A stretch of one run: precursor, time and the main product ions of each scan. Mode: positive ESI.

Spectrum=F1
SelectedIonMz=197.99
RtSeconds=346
mz I
46.04 48.1
52.64 27.4
53.49 37.0
67.32 20.7
71.99 38.5
82.88 31.1
85.41 31.1
85.48 19.3
91.80 34.8
99.93 32.6
110.21 41.5
120.94 69.6
122.95 48.1
138.95 60.7
140.96 43.7
142.52 36.3
148.92 80.0
148.95 38.5
150.97 17.8
152.94 21.5
156.96 92.6
157.96 28.9
158.93 27.4
158.97 34.1
163.96 44.4
165.90 15.6
166.98 22.2
168.96 17.8
174.98 100.0
176.98 71.1
177.97 36.3
192.98 17.8

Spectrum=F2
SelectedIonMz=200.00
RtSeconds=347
mz I
45.80 23.5
54.99 34.6
56.29 25.5
57.82 33.3
107.01 23.5
113.94 21.6
116.93 32.0
117.23 30.1
117.39 19.0
120.94 26.1
120.95 35.3
121.94 20.9
121.96 22.2
122.95 39.9
123.14 27.4
131.98 26.8
136.95 31.4
138.95 83.0
139.95 23.5
140.96 88.9
141.42 28.8
156.97 58.8
157.18 27.4
157.30 23.5
157.96 19.6
158.97 23.5
166.47 25.5
166.92 28.8
169.08 30.7
170.97 33.3
174.98 39.2
175.96 26.1
176.98 100.0
178.92 29.4
181.98 28.1
183.09 34.6

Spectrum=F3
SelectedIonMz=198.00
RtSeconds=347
mz I
48.99 29.0
59.28 21.9
64.15 26.4
68.07 12.9
81.93 27.1
85.60 23.9
86.70 22.6
92.27 16.8
112.23 26.4
113.12 22.6
116.93 31.6
120.95 55.5
121.22 7.1
122.34 23.2
122.95 63.2
123.13 5.2
134.94 56.2
138.93 31.0
138.96 63.2
139.94 28.4
139.97 12.9
140.96 25.8
150.96 41.9
152.96 23.2
156.97 35.5
158.97 100.0
158.99 24.5
163.96 44.5
174.98 50.3
176.98 52.9
182.11 21.9
186.94 20.0
192.99 17.4

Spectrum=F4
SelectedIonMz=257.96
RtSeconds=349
mz I
51.77 34.9
71.56 41.3
97.99 32.1
125.98 10.1
129.96 38.5
140.92 39.5
144.73 34.9
150.14 44.9
157.95 37.6
158.44 37.6
168.12 37.6
170.01 35.8
180.94 41.3
198.92 42.2
200.72 22.9
200.92 34.9
200.94 45.9
201.92 31.2
202.94 49.5
213.49 7.3
216.92 35.8
216.96 46.8
218.94 62.4
219.94 12.8
232.26 11.9
234.95 100.0
236.95 44.0
252.94 18.3
254.97 35.8

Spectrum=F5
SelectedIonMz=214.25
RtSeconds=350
mz I
48.33 4.9
84.34 26.7
98.46 51.5
106.96 52.5
109.44 30.7
116.93 30.7
133.98 46.5
138.94 41.6
150.98 43.6
156.32 29.7
173.94 54.4
174.99 44.6
175.12 34.6
181.08 44.6
184.04 45.6
214.25 100.0

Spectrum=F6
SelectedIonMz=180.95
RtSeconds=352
mz I
64.49 26.5
108.04 38.9
110.97 42.5
111.96 33.6
112.92 20.3
116.94 100.0
126.83 25.7
134.94 66.4
135.94 29.2
153.94 36.3
170.88 30.1

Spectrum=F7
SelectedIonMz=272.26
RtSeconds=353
mz I
52.17 32.6
68.10 47.9
103.02 43.9
104.07 54.1
110.98 53.1
123.96 22.4
127.11 44.9
129.98 30.6
135.08 29.6
140.06 58.2
156.98 18.4
158.94 12.2
179.14 34.7
183.08 49.0
184.07 38.8
201.08 100.0
201.11 19.4
201.20 25.5
212.93 77.5
219.08 52.1
232.59 49.0
234.37 13.3
234.95 43.9
237.10 52.1
238.10 38.8
248.13 53.1
251.10 27.5
251.91 12.2
257.01 8.2
259.21 13.3
262.41 18.4
272.27 46.9
272.29 35.7

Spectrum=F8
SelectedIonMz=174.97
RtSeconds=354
mz I
112.53 39.8
116.94 26.0
120.95 46.3
138.96 35.0
151.01 43.9
154.96 38.2
156.97 43.9
159.17 30.1
161.05 30.1
174.97 100.0

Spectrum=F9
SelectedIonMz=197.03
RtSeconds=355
mz I
47.02 22.1
53.75 27.6
62.13 34.5
62.17 30.3
71.87 29.7
87.10 25.5
98.06 11.7
106.05 31.0
116.92 33.1
117.49 10.3
120.95 31.0
122.95 30.3
128.58 32.4
134.95 18.6
138.95 100.0
139.95 24.8
156.96 75.9
157.96 17.2
158.96 33.1
161.95 26.2
162.94 23.4
167.15 33.1
169.08 18.6
170.97 24.8
174.98 57.9
176.00 26.9
176.20 9.0
176.98 34.5
180.93 26.9
183.09 26.9

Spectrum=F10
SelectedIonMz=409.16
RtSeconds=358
mz I
68.82 5.2
98.08 7.8
100.04 6.5
104.69 4.8
123.11 6.4
129.06 8.1
148.96 5.3
154.43 6.7
158.80 2.8
183.07 2.4
202.16 4.5
204.18 5.5
219.08 4.3
221.86 8.3
234.26 6.4
274.91 8.3
282.08 5.5
289.10 7.4
300.85 6.9
304.14 8.1
306.36 6.0
314.87 9.5
330.99 7.9
332.19 6.7
332.87 7.2
336.95 4.0
343.84 7.2
352.87 4.7
352.93 6.7
361.14 3.8
368.89 4.3
370.89 6.2
407.19 3.6
409.16 100.0
409.22 13.3

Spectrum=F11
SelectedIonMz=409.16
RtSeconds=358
mz I
48.79 9.9
73.27 9.7
74.05 7.4
89.20 9.0
95.09 8.3
98.99 9.6
121.04 7.0
136.34 7.5
140.95 8.1
148.11 9.4
150.00 11.8
155.07 8.3
158.93 7.0
180.44 10.3
193.01 8.5
201.01 8.1
201.95 10.1
217.86 7.0
232.31 7.7
246.95 8.6
263.12 8.1
264.88 7.4
268.50 10.3
289.11 15.8
292.90 8.3
303.85 11.4
310.90 8.8
316.87 7.4
324.24 10.1
325.98 9.2
332.85 8.8
355.87 9.0
364.84 7.7
368.89 8.1
370.33 8.3
409.16 100.0

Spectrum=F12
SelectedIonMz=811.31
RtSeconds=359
mz I
255.69 4.3
282.93 4.1
312.20 4.4
422.23 4.9
423.90 5.7
425.13 100.0
426.14 21.7
426.66 4.3
427.14 20.9
427.18 4.1
429.70 4.2

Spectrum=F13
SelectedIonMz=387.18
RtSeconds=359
mz I
48.43 23.8
68.23 26.2
74.63 17.9
84.67 14.6
84.82 12.9
88.22 23.3
89.14 20.8
91.06 20.4
93.07 20.8
103.05 35.0
103.62 21.3
104.26 20.4
105.07 100.0
106.08 23.8
111.05 25.0
112.91 17.5
119.05 17.9
121.07 34.2
133.00 16.7
143.08 14.2
157.06 19.6
157.10 17.9
172.07 23.3
191.97 23.3
223.11 13.7
236.96 14.2
238.90 20.4
242.93 20.4
244.13 20.4
259.88 17.5
276.91 16.7
281.30 15.4
296.87 14.6
314.85 14.2
329.92 19.6
334.53 11.7

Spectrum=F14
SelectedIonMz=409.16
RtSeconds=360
mz I
68.36 5.5
102.30 6.2
116.50 6.0
143.00 5.5
143.94 6.5
144.99 6.4
173.05 5.6
180.96 5.5
194.82 5.3
201.10 7.0
215.06 6.0
222.71 5.5
226.97 6.8
233.44 7.6
242.93 5.5
259.91 7.6
264.85 7.1
282.65 5.5
290.91 5.7
291.10 6.6
292.90 7.0
294.19 5.7
294.90 5.9
304.69 7.6
304.89 6.5
307.83 6.4
321.20 5.5
332.90 7.8
345.36 6.1
351.16 6.1
352.93 8.2
358.41 6.9
361.15 6.0
363.09 5.9
368.88 5.9
409.16 100.0

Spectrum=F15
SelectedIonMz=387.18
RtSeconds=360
mz I
49.59 13.4
56.30 13.4
65.04 13.9
74.80 10.3
78.63 16.0
79.76 9.9
83.84 13.4
91.06 13.4
93.07 11.0
94.17 13.9
94.58 13.1
95.56 13.6
100.44 10.6
103.06 12.2
105.07 100.0
106.08 18.3
106.79 10.6
111.05 13.4
119.05 16.9
120.99 12.7
121.06 38.0
121.59 11.5
129.06 13.6
158.07 11.7
223.44 13.6
224.93 11.7
236.88 11.0
236.98 10.3
240.43 10.8
267.91 10.8
282.88 10.1
318.89 9.9
333.86 11.0
334.87 12.2
336.92 12.9
381.12 10.3

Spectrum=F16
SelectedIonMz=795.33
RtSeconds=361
mz I
93.75 8.2
113.61 5.7
140.99 8.4
164.63 7.7
240.63 8.1
252.08 6.0
276.93 5.7
289.11 8.4
292.19 8.1
298.87 10.1
319.86 6.5
335.21 8.4
335.71 7.9
341.12 5.8
345.36 7.0
347.66 6.4
373.42 6.4
390.18 6.9
397.82 7.7
407.16 5.8
407.92 7.7
407.96 8.8
408.91 7.0
409.16 100.0
410.16 50.0
411.18 7.6
412.23 7.7
535.44 12.0
588.93 6.0
596.37 5.8
632.65 8.8
635.69 6.4
650.75 7.0
708.82 6.4
720.45 8.2
768.52 9.6

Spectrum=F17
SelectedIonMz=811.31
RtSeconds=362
mz I
174.13 13.1
237.13 22.7
248.08 20.2
253.08 21.7
253.15 33.3
297.07 21.7
334.13 14.1
341.09 14.1
347.36 19.2
397.16 24.2
399.43 25.8
409.17 14.6
410.15 17.2
422.33 17.7
423.23 12.6
425.14 100.0
426.14 24.2
426.14 67.7
427.14 16.2
428.15 23.7
462.86 20.2
474.16 20.7
479.95 18.2
562.79 22.2
564.73 15.1
580.20 16.2
592.80 13.6
610.33 29.3
623.36 22.2
654.68 15.7
689.14 15.1
713.68 15.7
716.38 21.2
790.82 15.7
791.73 21.7
811.49 17.7

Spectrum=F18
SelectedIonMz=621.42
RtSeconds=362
mz I
80.33 18.3
102.06 19.4
123.10 34.4
133.08 25.8
134.08 19.4
134.10 22.6
155.10 25.3
177.11 22.6
195.05 19.4
213.09 23.7
227.14 16.7
283.35 17.2
284.13 31.7
326.52 24.7
348.96 21.0
352.85 17.7
362.38 30.6
372.81 19.4
377.82 31.2
382.92 21.5
409.16 19.4
410.15 21.0
410.83 22.0
419.24 19.4
427.82 24.2
428.85 21.5
429.34 23.7
429.78 19.9
447.34 23.7
492.28 21.0
506.97 19.4
519.31 26.3
525.98 35.5
602.34 17.2
618.03 20.4
621.42 100.0

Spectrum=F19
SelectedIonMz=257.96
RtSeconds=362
mz I
130.07 17.8
144.00 38.9
150.98 26.7
158.93 56.7
165.92 42.2
180.91 36.7
182.91 57.8
193.94 15.6
198.92 54.4
199.92 42.2
200.92 80.0
208.93 40.0
212.94 50.0
216.93 25.6
217.96 41.1
218.94 43.3
219.95 40.0
234.95 100.0
234.99 45.6
236.95 48.9
240.30 12.2
252.96 96.7

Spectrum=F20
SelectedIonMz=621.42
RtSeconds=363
mz I
94.08 28.7
105.11 33.0
109.07 62.7
113.67 28.7
132.08 23.4
147.10 27.7
150.08 35.1
175.10 30.3
186.11 23.9
194.12 22.3
203.08 23.4
224.13 26.6
271.16 28.2
271.19 23.9
278.64 23.4
322.16 33.0
323.19 26.6
353.23 25.0
389.85 29.8
433.91 25.5
446.25 24.5
449.23 23.9
450.28 33.5
451.27 30.9
460.75 36.2
471.29 22.9
490.00 23.4
496.72 22.9
506.79 36.2
509.81 26.6
541.44 31.9
542.28 26.1
554.73 25.5
593.77 27.7
598.16 23.4
621.41 100.0

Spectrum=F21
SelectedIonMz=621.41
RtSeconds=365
mz I
86.39 35.1
101.06 46.5
103.07 38.6
112.58 42.1
124.58 48.2
133.08 32.4
233.07 36.8
235.16 40.4
243.12 32.4
247.11 35.1
248.92 30.7
295.17 26.3
305.16 31.6
308.10 26.3
318.99 35.1
337.15 30.7
353.89 28.1
370.55 47.4
383.82 29.0
392.84 29.8
400.72 41.2
409.16 30.7
410.16 30.7
452.80 34.2
454.56 26.3
466.82 27.2
481.77 39.5
484.78 29.8
487.76 36.8
521.28 43.0
521.38 30.7
523.21 34.2
534.83 36.0
544.81 49.1
560.05 38.6
621.43 100.0

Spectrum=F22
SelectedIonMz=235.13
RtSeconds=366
mz I
78.10 40.7
121.04 50.9
122.98 20.4
124.01 23.1
149.90 34.3
150.95 28.7
157.97 37.0
158.11 48.1
170.01 38.9
183.91 30.6
184.94 46.3
189.94 55.6
192.41 48.1
198.94 54.6
200.33 38.0
200.95 46.3
201.23 14.8
201.99 38.9
216.95 38.9
234.95 100.0

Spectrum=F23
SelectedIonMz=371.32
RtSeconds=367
mz I
63.30 26.4
76.82 19.4
83.13 22.9
89.01 28.4
109.10 25.4
130.94 18.9
138.92 17.4
151.15 27.4
159.98 18.9
179.11 24.9
185.40 18.4
209.98 22.9
214.93 16.4
220.93 18.4
221.20 23.9
231.94 16.4
232.93 18.9
235.07 23.9
267.78 26.9
268.26 100.0
269.26 29.3
270.26 18.9
272.16 25.4
272.90 27.9
275.94 17.9
282.37 16.4
318.86 21.4
319.88 27.9
327.46 16.4
331.05 21.4
336.87 21.4
342.07 22.9
345.46 17.4
349.34 22.9
356.94 20.4
368.87 21.9

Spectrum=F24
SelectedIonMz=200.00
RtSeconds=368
mz I
100.96 41.4
103.96 34.4
116.93 32.8
117.28 31.2
118.94 21.1
120.95 38.3
134.94 33.6
138.95 45.3
139.97 35.9
140.22 35.2
140.96 36.7
145.95 33.6
152.95 34.4
156.96 100.0
157.96 19.5
158.96 30.5
174.98 39.8
175.53 12.5
176.98 41.4
180.96 21.1
200.10 21.9

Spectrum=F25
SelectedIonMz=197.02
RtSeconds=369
mz I
71.02 19.9
74.30 31.3
94.95 9.0
95.00 11.4
95.22 25.3
106.99 26.5
116.94 28.9
120.96 27.1
122.96 27.1
136.04 17.5
138.95 50.6
139.95 32.5
140.96 7.2
152.16 15.7
153.02 18.1
156.96 100.0
157.97 21.7
158.92 30.1
158.97 32.5
174.98 15.7
179.97 34.3
184.43 16.9

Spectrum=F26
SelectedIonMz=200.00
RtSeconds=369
mz I
46.44 39.7
50.00 31.4
63.57 22.3
65.97 14.1
75.17 48.8
81.05 5.0
91.43 19.8
119.96 28.9
120.95 48.8
120.99 35.5
122.95 97.5
138.96 86.8
140.96 100.0
141.96 33.9
155.90 30.6
156.96 70.3
157.19 12.4
157.74 9.9
157.97 32.2
158.97 52.9
159.10 12.4
159.71 14.1
160.97 33.9
162.98 32.2
163.97 41.3
174.98 57.0
176.96 11.6
176.98 38.0
177.97 27.3
180.96 38.0

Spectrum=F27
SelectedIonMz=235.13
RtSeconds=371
mz I
54.41 40.2
91.05 55.1
112.94 25.2
138.96 31.8
147.98 32.7
157.11 32.7
160.91 35.5
162.37 28.0
170.96 26.2
173.06 17.8
180.93 31.8
182.93 43.9
185.92 21.5
198.93 100.0
200.96 46.7
216.94 29.9
234.95 45.8

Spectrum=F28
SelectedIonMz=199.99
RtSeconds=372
mz I
47.42 9.3
67.61 37.9
75.78 22.1
85.93 42.1
89.96 22.9
99.80 29.3
102.55 26.4
112.93 27.9
120.96 29.3
122.95 77.9
133.36 22.9
138.95 100.0
139.96 24.3
140.11 32.2
140.96 64.3
142.83 40.7
152.16 40.7
152.95 24.3
156.97 51.4
157.97 37.1
158.97 33.6
159.35 16.4
162.56 20.7
168.96 25.7
171.08 29.3
174.97 79.3
174.99 36.4
175.07 32.2
176.98 36.4
184.08 32.9
194.92 49.3

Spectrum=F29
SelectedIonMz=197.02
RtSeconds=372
mz I
45.91 28.3
48.54 38.9
63.83 41.6
68.87 28.3
75.16 45.1
95.09 31.9
96.69 34.5
101.52 11.5
122.95 23.9
138.96 70.8
139.95 26.5
140.96 72.6
150.96 32.7
152.05 39.8
152.96 32.7
154.38 18.6
154.94 28.3
156.96 32.7
157.97 28.3
158.97 53.1
160.97 35.4
166.95 22.1
173.46 20.3
174.97 100.0
175.14 27.4
176.95 13.3
194.91 37.2
194.99 34.5

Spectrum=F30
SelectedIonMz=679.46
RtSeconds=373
mz I
133.08 15.6
135.00 12.8
138.97 15.2
141.29 13.2
145.02 15.6
167.09 23.0
206.41 16.1
210.08 9.9
243.13 13.2
254.15 15.6
265.10 21.8
277.17 14.4
288.15 19.8
295.24 14.4
326.65 14.4
331.14 11.5
359.20 16.5
423.15 13.2
440.28 18.9
463.27 12.8
463.75 18.9
482.79 18.5
498.80 17.3
533.75 10.7
542.74 16.1
555.67 20.2
556.13 13.2
559.18 15.6
570.81 10.3
579.37 18.1
594.76 13.2
613.70 23.0
652.77 25.9
663.14 27.6
663.42 11.5
679.46 100.0

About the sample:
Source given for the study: Actinomyces
Acquired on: maXis
Dataset: ICBG Stuffs Upload
